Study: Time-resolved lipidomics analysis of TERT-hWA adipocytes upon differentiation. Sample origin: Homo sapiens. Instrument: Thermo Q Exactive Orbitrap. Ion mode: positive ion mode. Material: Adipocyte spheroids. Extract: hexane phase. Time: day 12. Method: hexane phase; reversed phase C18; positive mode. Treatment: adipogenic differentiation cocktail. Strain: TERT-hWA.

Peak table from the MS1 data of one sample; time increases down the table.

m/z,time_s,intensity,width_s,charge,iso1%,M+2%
352.103,542,2.8e4,46,-,-,-
391.108,542,2.6e4,133,-,-,-
924.272,544,2.3e5,11,1,87,77
399.179,544,3.3e4,157,-,-,-
330.264,544,2.5e4,33,-,-,-
652.450,547,3.1e5,11,1,46,-
607.392,547,1.5e5,11,-,-,-
624.419,547,1.5e5,11,-,-,-
629.373,547,1.2e5,14,-,-,-
714.461,547,7.4e4,43,-,-,-
708.513,547,5.0e4,11,-,-,-
280.249,547,2.3e4,44,-,-,-
351.100,550,1.2e5,271,-,-,-
504.500,550,6.7e4,19,-,-,-
360.851,550,2.7e4,54,-,-,-
431.239,550,2.7e4,38,-,-,-
569.401,552,2.0e5,11,-,-,-
533.419,552,1.8e5,14,1,36,-
586.426,552,1.7e5,11,-,-,-
631.497,552,1.7e5,14,-,-,-
614.458,552,1.5e5,14,1,53,-
586.442,552,9.5e4,11,-,-,-
366.264,552,2.5e4,84,-,-,-
575.409,555,2.5e5,13,1,33,-
582.510,555,1.2e5,11,-,-,-
528.463,555,8.1e4,14,-,-,-
375.067,555,2.9e4,146,-,-,-
304.212,555,2.8e4,92,-,-,-
257.100,555,2.6e4,49,-,-,-
283.190,555,2.5e4,51,-,-,-
760.202,558,1.9e5,13,1,65,61
713.458,558,1.4e5,41,-,-,-
548.469,558,4.4e4,38,-,-,-
350.988,558,3.4e4,159,-,-,-
381.342,558,3.0e4,62,-,-,-
450.322,558,2.7e4,65,-,-,-
593.361,561,4.0e5,13,1,41,-
647.424,561,4.0e5,11,1,45,-
609.335,561,3.9e5,13,1,45,-
585.356,561,3.8e5,14,1,37,-
544.458,561,3.5e5,16,1,36,-
710.492,561,2.0e5,14,1,49,-
572.489,561,1.8e5,16,1,33,-
672.500,561,1.1e5,11,-,-,-
610.409,561,1.0e5,11,-,-,-
565.388,561,8.2e4,14,-,-,-
644.468,561,5.3e4,11,-,-,-
525.393,561,4.9e4,38,-,-,-
503.410,561,4.6e4,35,-,-,-
261.243,561,3.6e4,288,-,-,-
385.235,561,3.4e4,157,-,-,-
742.763,561,3.0e4,73,-,-,-
480.159,561,2.7e4,33,-,-,-
700.235,563,3.8e5,14,1,64,42
640.588,563,6.3e4,24,-,-,-
631.810,563,3.4e4,202,-,-,-
310.201,563,2.8e4,70,-,-,-
400.234,563,2.5e4,38,-,-,-
284.222,569,3.0e4,135,-,-,-
283.176,569,2.6e4,52,-,-,-
311.147,571,3.3e4,127,-,-,-
255.059,574,2.3e5,192,-,-,-
557.446,574,3.4e4,157,-,-,-
567.893,574,2.5e4,22,-,-,-
307.857,577,2.6e4,35,-,-,-
324.202,577,2.4e4,27,-,-,-
328.248,577,2.2e4,16,-,-,-
433.365,580,3.3e4,16,-,-,-
507.860,580,2.4e4,24,-,-,-
304.176,580,2.4e4,30,-,-,-
585.450,582,4.6e4,27,-,-,-
340.931,582,4.1e4,282,-,-,-
271.227,582,3.0e4,16,-,-,-
383.331,582,2.8e4,11,-,-,-
336.239,582,2.6e4,16,-,-,-
540.412,585,8.6e4,38,-,-,-
317.115,588,9.6e4,186,-,-,-
518.429,588,7.5e4,38,-,-,-
299.147,588,4.2e4,200,-,-,-
381.341,588,2.5e4,46,-,-,-
284.994,588,2.5e4,30,-,-,-
492.885,588,2.4e4,30,-,-,-
385.347,590,1.2e5,14,-,-,-
555.382,590,6.7e4,38,-,-,-
319.225,590,3.1e4,70,-,-,-
367.300,590,2.9e4,14,-,-,-
319.285,590,2.4e4,27,-,-,-
562.484,593,1.7e5,35,1,38,-
497.831,593,2.7e4,49,-,-,-
460.784,593,2.3e4,41,-,-,-
539.408,596,2.3e5,35,-,-,-
580.495,596,7.0e4,16,-,-,-
460.473,596,5.1e4,22,-,-,-
624.521,596,5.1e4,16,-,-,-
256.851,596,4.3e4,101,-,-,-
281.165,596,3.2e4,143,-,-,-
617.418,596,2.8e4,11,-,-,-
330.264,596,2.5e4,35,-,-,-
517.426,599,2.0e5,38,-,-,-
692.481,599,1.3e5,14,1,46,-
596.490,599,1.0e5,19,1,44,-
601.445,599,8.0e4,22,1,36,-
664.450,599,6.1e4,11,-,-,-
542.515,599,3.7e4,38,-,-,-
360.363,599,3.3e4,14,-,-,-
260.150,599,2.9e4,22,-,-,-
366.264,599,2.7e4,30,-,-,-
365.346,599,2.5e4,52,-,-,-
1070.652,601,2.5e5,11,1,79,-
998.290,601,1.9e5,11,1,97,78
1047.576,601,1.7e5,11,1,65,-
513.301,601,1.6e5,11,-,-,-
1063.551,601,1.3e5,11,-,-,-
558.359,601,1.3e5,11,-,-,-
647.424,601,9.4e4,22,1,52,-
661.481,601,7.7e4,11,-,-,-
615.430,601,5.2e4,11,-,-,-
263.082,601,4.5e4,282,-,-,-
348.991,601,4.1e4,173,-,-,-
305.253,601,2.9e4,154,-,-,-
260.194,601,2.7e4,51,-,-,-
271.153,601,2.6e4,49,-,-,-
709.582,604,3.6e4,11,-,-,-
317.305,604,3.0e4,54,-,-,-
385.154,604,2.8e4,22,-,-,-
313.235,604,2.7e4,46,-,-,-
480.159,604,2.6e4,19,-,-,-
713.534,607,7.8e4,16,1,48,-
261.110,607,5.9e4,290,-,-,-
269.175,607,3.4e4,188,-,-,-
531.487,609,2.0e5,16,1,38,-
808.552,609,1.6e5,16,1,60,-
836.583,609,1.1e5,13,1,61,-
569.400,609,6.9e4,35,-,-,-
336.129,609,6.8e4,189,-,-,-
271.116,609,4.2e4,189,-,-,-
752.792,609,4.0e4,255,-,-,-
409.272,609,3.2e4,167,-,-,-
554.563,612,2.1e5,16,1,36,-
257.136,612,5.8e4,290,-,-,-
791.493,612,3.8e4,11,-,-,-
349.061,612,3.3e4,127,-,-,-
253.216,612,3.0e4,73,-,-,-
640.835,612,3.0e4,46,-,-,-
302.233,612,2.8e4,57,-,-,-
964.786,612,2.4e4,30,-,-,-
553.424,615,3.5e5,35,1,40,-
588.406,615,2.7e5,14,1,38,-
425.215,615,5.6e4,288,-,-,-
687.518,615,2.6e4,16,-,-,-
360.851,615,2.5e4,49,-,-,-
519.440,617,6.4e4,43,1,49,-
429.262,617,4.5e4,167,-,-,-
673.503,617,4.0e4,14,-,-,-
269.136,617,3.8e4,191,-,-,-
476.906,617,3.8e4,178,-,-,-
615.488,617,3.3e4,253,-,-,-
329.158,617,3.1e4,22,-,-,-
489.877,617,2.4e4,14,-,-,-
376.396,620,3.7e5,14,1,28,-
393.316,620,3.4e5,11,1,33,-
576.500,620,3.2e5,33,1,35,-
635.444,620,9.8e4,11,-,-,-
337.253,620,9.7e4,11,1,36,-
686.552,620,8.1e4,11,-,-,-
736.609,620,7.4e4,27,-,-,-
700.567,620,6.9e4,11,-,-,-
392.307,620,6.7e4,11,-,-,-
272.149,620,4.4e4,293,-,-,-
562.541,620,4.0e4,14,-,-,-
313.162,620,3.6e4,159,-,-,-
699.798,620,2.9e4,60,-,-,-
497.457,620,2.6e4,16,-,-,-
497.397,623,2.7e5,14,1,40,-
369.352,623,2.6e5,14,-,-,-
492.442,623,2.4e5,16,1,44,-
490.426,623,2.3e5,14,1,41,-
518.458,623,1.2e5,16,1,45,-
520.474,623,7.1e4,11,-,-,-
514.484,623,4.9e4,38,-,-,-
694.833,623,4.4e4,231,-,-,-
514.876,623,4.0e4,194,-,-,-
283.151,623,3.6e4,149,-,-,-
406.330,623,3.4e4,173,-,-,-
303.290,623,3.1e4,199,-,-,-
267.121,623,3.1e4,154,-,-,-
283.973,623,2.7e4,46,-,-,-
383.205,626,2.4e5,285,1,20,-
632.526,626,2.0e5,11,-,-,-
637.481,626,1.9e5,14,-,-,-
834.220,626,1.2e5,14,1,74,63
332.207,626,4.6e4,274,-,-,-
702.537,626,4.4e4,141,-,-,-
399.251,626,4.4e4,288,-,-,-
838.840,626,4.4e4,183,-,-,-
408.311,626,3.5e4,165,-,-,-
470.246,626,2.8e4,16,-,-,-
717.452,628,8.1e4,11,-,-,-
590.515,628,6.5e4,14,-,-,-
556.530,628,5.4e4,16,-,-,-
